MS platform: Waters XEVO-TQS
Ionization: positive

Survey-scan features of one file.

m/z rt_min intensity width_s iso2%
838.351 16.49 3.3e6 16 -
183.259 16.49 3.3e6 38 -
825.550 16.49 3.2e6 13 -
200.796 16.49 3.2e6 25 -
412.781 16.49 3.1e6 25 -
139.287 16.49 3.0e6 25 -
821.966 16.49 2.9e6 16 -
838.223 16.49 2.6e6 19 -
577.210 16.49 2.5e6 25 -
123.094 16.49 2.5e6 22 -
198.876 16.54 9.3e6 44 -
140.247 16.54 9.2e6 51 -
157.657 16.54 8.9e6 32 -
199.132 16.54 8.8e6 47 -
157.785 16.54 7.8e6 70 -
338.023 16.54 7.3e6 104 -
337.831 16.54 6.5e6 104 -
338.279 16.54 6.4e6 73 -
182.875 16.54 5.8e6 82 -
198.556 16.54 5.4e6 60 -
138.519 16.54 5.4e6 41 -
182.747 16.54 5.3e6 82 -
181.339 16.54 5.3e6 47 -
157.529 16.54 5.3e6 54 -
183.771 16.54 5.0e6 82 -
183.067 16.54 4.9e6 98 -
183.835 16.54 4.8e6 63 -
184.091 16.54 4.3e6 47 -
165.209 16.54 4.3e6 41 -
551.096 16.54 4.2e6 25 -
140.311 16.54 4.0e6 54 -
59.153 16.54 3.9e6 35 -
98.068 16.54 3.7e6 19 -
825.422 16.54 3.7e6 22 -
576.954 16.54 3.7e6 22 -
551.224 16.54 3.5e6 44 -
97.876 16.54 3.5e6 54 -
551.352 16.54 3.3e6 28 -
164.633 16.54 3.3e6 25 -
163.801 16.54 3.3e6 41 -
58.961 16.54 3.3e6 13 -
824.974 16.54 3.2e6 19 -
577.402 16.54 3.1e6 25 -
184.859 16.54 3.0e6 19 -
359.273 16.54 3.0e6 44 -
139.479 16.59 8.9e6 57 -
198.748 16.59 8.4e6 41 -
158.041 16.59 7.1e6 73 -
182.939 16.59 6.6e6 51 -
139.223 16.59 6.5e6 51 -
158.169 16.59 6.4e6 57 -
183.003 16.59 5.4e6 108 -
183.899 16.59 4.1e6 41 -
139.415 16.59 3.9e6 38 -
97.748 16.59 3.6e6 19 -
101.844 16.59 3.5e6 35 -
81.491 16.59 3.3e6 25 -
838.095 16.59 3.2e6 19 -
346.984 16.59 3.1e6 35 -
141.655 16.59 3.0e6 22 -
182.811 16.65 5.8e6 63 -
183.707 16.65 4.5e6 35 -
184.155 16.65 4.4e6 60 -
163.865 16.65 4.3e6 41 -
141.975 16.65 3.9e6 22 -
413.037 16.65 3.6e6 28 -
184.219 16.65 3.5e6 28 -
182.555 16.65 3.5e6 22 -
201.052 16.65 3.4e6 25 -
59.921 16.65 3.4e6 28 -
364.073 16.65 3.4e6 22 -
181.659 16.65 3.3e6 38 -
157.913 16.70 7.6e6 63 -
183.131 16.70 5.3e6 66 -
97.940 16.70 4.6e6 73 -
158.105 16.75 7.1e6 108 -
183.963 16.75 4.9e6 82 -
81.683 16.75 4.3e6 35 -
120.150 16.75 3.8e6 35 -
141.079 16.75 3.7e6 38 -
117.653 16.75 3.2e6 25 -
199.260 16.80 4.9e6 73 -
117.909 16.80 4.3e6 63 -
412.909 16.80 4.0e6 32 -
81.619 16.80 4.0e6 25 -
337.255 16.80 3.7e6 70 -
102.228 16.80 3.6e6 28 -
154.712 16.80 2.8e6 25 -
119.894 16.80 2.7e6 16 -
158.233 16.86 5.6e6 57 -
102.100 16.86 4.7e6 57 -
165.017 16.86 4.5e6 79 -
166.169 16.86 3.8e6 44 -
228.830 16.86 3.6e6 32 -
210.013 16.86 3.1e6 28 -
123.030 16.86 3.1e6 38 -
134.167 16.86 3.0e6 19 -
165.145 16.91 4.0e6 54 -
134.039 16.91 3.8e6 38 -
336.551 16.91 3.0e6 22 -
118.165 16.96 4.4e6 82 -
81.555 16.96 4.2e6 51 -
401.964 16.96 4.1e6 28 -
164.761 16.96 3.8e6 54 -
228.062 16.96 3.7e6 32 -
164.057 16.96 3.2e6 28 -
126.038 16.96 2.9e6 28 -
337.319 17.02 3.6e6 60 -
399.084 17.02 3.5e6 25 -
121.622 17.02 3.3e6 25 -
122.966 17.02 2.9e6 38 -
337.063 17.07 5.2e6 108 -
101.908 17.07 3.7e6 25 -
261.089 17.07 3.0e6 32 -
227.870 17.12 4.2e6 25 -
314.917 17.12 4.0e6 47 -
166.937 17.12 3.3e6 47 -
228.766 17.12 2.8e6 16 -
121.750 17.17 4.7e6 127 -
275.746 17.17 3.5e6 28 -
135.511 17.17 3.0e6 25 -
166.873 17.23 4.0e6 28 -
315.045 17.23 3.5e6 63 -
110.997 17.23 3.1e6 19 -
163.993 17.28 3.4e6 54 -
121.814 17.33 5.0e6 161 -
98.004 17.33 3.7e6 73 -
364.073 17.33 3.5e6 22 -
126.998 17.33 3.2e6 44 -
291.171 17.33 3.0e6 22 -
314.725 17.33 2.9e6 51 -
81.299 17.38 3.9e6 19 -
331.110 17.38 3.1e6 28 -
149.016 17.38 3.0e6 41 -
170.970 17.38 3.0e6 25 -
278.946 17.44 7.4e6 297 -
337.127 17.44 4.6e6 152 -
148.952 17.44 4.4e6 41 -
279.970 17.44 3.6e6 28 -
121.878 17.49 5.9e6 168 -
336.743 17.49 4.7e6 108 -
330.919 17.49 3.9e6 19 -
165.721 17.49 3.8e6 35 -
412.845 17.49 3.7e6 66 -
223.774 17.49 3.4e6 16 -
184.027 17.49 3.1e6 19 -
101.908 17.49 3.1e6 16 -
353.896 17.54 4.0e6 41 -
251.808 17.54 3.8e6 22 -
330.727 17.54 3.4e6 22 -
353.832 17.54 3.3e6 47 -
163.865 17.54 3.1e6 19 -
147.864 17.54 3.1e6 22 -
278.690 17.60 7.1e6 244 -
146.584 17.60 4.0e6 101 -
260.769 17.60 3.7e6 22 -
278.498 17.60 3.4e6 28 -
275.874 17.60 3.4e6 32 -
359.593 17.60 3.3e6 44 -
121.686 17.65 4.7e6 108 -
148.888 17.65 4.7e6 25 -
155.224 17.65 4.0e6 19 -
229.022 17.65 3.7e6 54 -
149.144 17.65 3.6e6 32 -
148.696 17.65 3.5e6 32 -
125.334 17.65 3.4e6 41 -
303.076 17.65 3.2e6 19 -
412.973 17.70 4.0e6 146 -
149.080 17.70 3.8e6 89 -
185.115 17.70 3.1e6 85 -
97.812 17.75 4.7e6 35 -
136.343 17.75 4.1e6 44 -
151.960 17.75 3.5e6 32 -
279.266 17.81 5.5e6 168 -
275.938 17.81 4.1e6 25 -
182.939 17.81 4.1e6 44 -
228.894 17.81 4.0e6 70 -
210.141 17.81 4.0e6 66 -
251.616 17.81 3.4e6 28 -
154.584 17.81 3.3e6 38 -
312.357 17.86 4.1e6 16 -
314.725 17.86 3.8e6 25 -
279.202 17.91 6.4e6 212 -
228.766 17.91 4.5e6 19 -
166.745 17.91 4.4e6 41 -
364.073 17.91 4.4e6 70 -
164.825 17.91 4.3e6 95 -
363.945 17.91 4.2e6 79 -
278.818 17.96 7.2e6 225 -
166.041 17.96 4.9e6 127 -
358.761 17.96 4.9e6 114 -
336.679 17.96 4.0e6 149 -
147.992 17.96 3.6e6 25 -
301.092 17.96 3.6e6 32 -
385.899 17.96 3.4e6 22 -
181.851 18.02 5.3e6 111 -
125.910 18.02 4.3e6 44 -
278.626 18.07 5.9e6 193 -
146.648 18.07 5.8e6 215 -
122.262 18.07 4.6e6 111 -
126.166 18.07 4.3e6 149 -
114.069 18.07 4.2e6 25 -
261.025 18.07 4.0e6 98 -
126.934 18.07 4.0e6 38 -
314.853 18.07 3.9e6 35 -
330.662 18.07 3.5e6 25 -
252.064 18.07 3.4e6 16 -
412.909 18.12 4.8e6 89 -
413.229 18.12 4.1e6 28 -
138.071 18.12 3.9e6 22 -
361.577 18.12 3.4e6 44 -
330.598 18.12 3.1e6 35 -
126.038 18.18 4.4e6 63 -
336.807 18.18 4.3e6 133 -
224.094 18.18 4.3e6 54 -
385.835 18.18 3.6e6 47 -
137.879 18.18 3.3e6 25 -
167.129 18.23 5.7e6 63 -
165.977 18.23 5.1e6 85 -
148.760 18.23 4.9e6 44 -
413.037 18.23 4.7e6 60 -
125.782 18.23 4.4e6 25 -
346.344 18.23 3.7e6 38 -
364.137 18.23 3.5e6 25 -
301.028 18.28 5.1e6 57 -
165.913 18.28 5.0e6 120 -
165.721 18.28 5.0e6 28 -
363.881 18.28 4.2e6 51 -
167.001 18.28 4.1e6 70 -
155.096 18.33 5.3e6 155 -
260.833 18.33 5.1e6 66 -
193.820 18.33 4.3e6 28 -
211.101 18.33 4.2e6 60 -
127.126 18.33 3.7e6 32 -
126.230 18.33 3.6e6 32 -
125.078 18.39 9.3e6 196 -
278.882 18.39 7.1e6 250 -
165.849 18.39 5.1e6 168 -
229.150 18.39 5.0e6 76 -
330.790 18.39 4.9e6 92 -
165.657 18.39 4.4e6 54 -
199.196 18.39 4.2e6 22 -
125.718 18.39 4.1e6 22 -
354.088 18.39 4.0e6 32 -
148.888 18.39 4.0e6 25 -
209.693 18.39 4.0e6 22 -
151.960 18.39 3.8e6 22 -
194.012 18.39 3.7e6 19 -
279.010 18.44 7.0e6 278 -
59.729 18.44 5.9e6 130 -
278.562 18.44 5.8e6 171 -
312.869 18.44 4.0e6 22 -
166.681 18.44 3.7e6 28 -
279.970 18.44 3.6e6 41 -
125.014 18.49 9.5e6 202 -
147.160 18.49 5.2e6 146 -
385.771 18.49 4.2e6 22 -
260.705 18.49 4.2e6 44 -
223.838 18.49 4.0e6 44 -
363.753 18.49 4.0e6 16 -
269.026 18.49 3.8e6 25 -
122.198 18.55 6.7e6 155 -
155.032 18.55 5.6e6 41 -
209.949 18.55 5.6e6 180 -
336.999 18.55 5.4e6 146 -
201.884 18.55 5.0e6 89 -
358.697 18.55 4.8e6 136 -
330.727 18.55 4.3e6 54 -
126.102 18.55 4.2e6 95 -
337.831 18.55 4.2e6 22 -
275.298 18.55 3.9e6 25 -
265.889 18.55 3.7e6 22 -
279.074 18.60 7.0e6 304 -
166.105 18.60 5.2e6 142 -
60.113 18.65 7.1e6 180 -
278.754 18.65 6.4e6 256 -
243.231 18.65 6.2e6 133 -
338.151 18.65 6.2e6 202 -
315.045 18.65 5.4e6 60 -
313.125 18.65 5.3e6 54 -
385.963 18.65 5.0e6 25 -
166.873 18.65 4.8e6 57 -
98.004 18.65 4.3e6 41 -
166.809 18.65 3.9e6 44 -
338.087 18.70 6.8e6 215 -
155.160 18.70 6.0e6 101 -
337.767 18.70 5.2e6 51 -
210.077 18.70 4.7e6 92 -
129.942 18.70 4.4e6 22 -
294.948 18.76 4.8e6 19 -
146.072 18.76 4.6e6 19 -
337.703 18.76 4.5e6 22 -
59.985 18.81 6.0e6 190 -
338.279 18.81 5.4e6 82 -
260.769 18.81 5.1e6 111 -
198.812 18.81 4.2e6 32 -
124.886 18.86 9.5e6 149 -
124.694 18.86 8.1e6 146 -
274.594 18.86 6.7e6 231 -
337.895 18.86 6.2e6 196 -
146.712 18.86 6.0e6 285 -
358.633 18.86 4.6e6 161 -
386.091 18.86 4.6e6 32 -
167.001 18.86 4.5e6 51 -
224.030 18.86 3.9e6 60 -
131.607 18.91 8.8e6 130 -
124.630 18.91 7.4e6 218 -
145.880 18.91 5.6e6 54 -
315.237 18.91 5.4e6 104 -
164.825 18.91 4.3e6 25 -
124.758 18.97 8.5e6 165 -
124.822 18.97 8.4e6 202 -
147.032 18.97 6.2e6 285 -
242.783 18.97 5.7e6 180 -
261.025 18.97 5.5e6 202 -
363.945 18.97 5.5e6 54 -
145.240 18.97 5.4e6 190 -
315.045 19.02 6.7e6 111 -
261.089 19.02 5.4e6 51 -
228.830 19.02 5.4e6 25 -
280.610 19.02 5.2e6 25 -
167.193 19.02 4.5e6 70 -
364.009 19.02 4.3e6 123 -
345.896 19.07 8.9e6 199 -
135.575 19.07 8.6e6 149 -
274.914 19.07 8.4e6 218 -
125.206 19.07 8.0e6 187 -
346.152 19.07 7.6e6 231 -
305.252 19.07 6.4e6 199 -
114.005 19.07 5.8e6 41 -
202.204 19.07 5.4e6 85 -
260.897 19.07 5.1e6 82 -
269.026 19.07 5.0e6 25 -
228.894 19.07 5.0e6 35 -
122.262 19.07 4.5e6 38 -
312.741 19.07 4.2e6 16 -
305.124 19.12 8.4e6 253 -
279.138 19.12 7.6e6 250 -
60.049 19.12 6.8e6 149 -
260.833 19.12 6.4e6 73 -
301.092 19.12 5.9e6 133 -
312.997 19.12 5.6e6 98 -
154.712 19.12 5.5e6 95 -
166.873 19.12 4.9e6 16 -
114.069 19.12 4.7e6 47 -
228.958 19.12 4.7e6 16 -
126.230 19.12 4.2e6 16 -
126.806 19.12 4.0e6 22 -
345.960 19.18 8.4e6 228 -
345.704 19.18 7.7e6 193 -
59.921 19.18 6.7e6 133 -
124.374 19.18 5.9e6 155 -
146.008 19.18 5.9e6 92 -
331.047 19.18 5.6e6 89 -
274.530 19.18 5.2e6 136 -
286.755 19.18 4.8e6 19 -
210.141 19.18 4.8e6 73 -
334.375 19.18 4.8e6 16 -
386.155 19.18 4.6e6 54 -
274.850 19.23 7.6e6 244 -
123.542 19.23 7.3e6 149 -
226.334 19.23 7.2e6 127 -
314.853 19.23 6.6e6 215 -
311.525 19.23 6.5e6 127 -
243.167 19.23 6.2e6 165 -
146.072 19.23 6.0e6 51 -
314.725 19.23 5.7e6 149 -
145.816 19.23 5.6e6 44 -
125.910 19.23 5.3e6 54 -
209.757 19.23 4.9e6 47 -
368.169 19.23 4.6e6 32 -
345.768 19.28 8.2e6 234 -
274.658 19.28 7.2e6 228 -
304.548 19.28 7.1e6 199 -
345.640 19.28 6.3e6 228 -
145.944 19.28 6.2e6 171 -
315.109 19.28 5.7e6 146 -
154.776 19.28 5.3e6 209 -
260.705 19.28 5.0e6 38 -
209.885 19.28 5.0e6 155 -
345.512 19.28 5.0e6 66 -
385.707 19.28 4.9e6 35 -
295.012 19.28 4.8e6 32 -
228.766 19.28 4.7e6 19 -
300.900 19.28 4.6e6 89 -
153.240 19.34 9.3e6 354 -
225.630 19.34 9.3e6 184 -
131.735 19.34 8.9e6 187 -
136.279 19.34 8.6e6 149 -
346.088 19.34 8.5e6 228 -
274.978 19.34 7.6e6 259 -
242.911 19.34 7.3e6 146 -
303.652 19.34 6.8e6 136 -
146.968 19.34 6.7e6 335 -
202.140 19.34 6.6e6 92 -
385.771 19.34 6.5e6 95 -
210.589 19.34 6.1e6 19 -
385.963 19.34 5.7e6 28 -
155.032 19.34 5.6e6 73 -
243.295 19.34 5.5e6 57 -
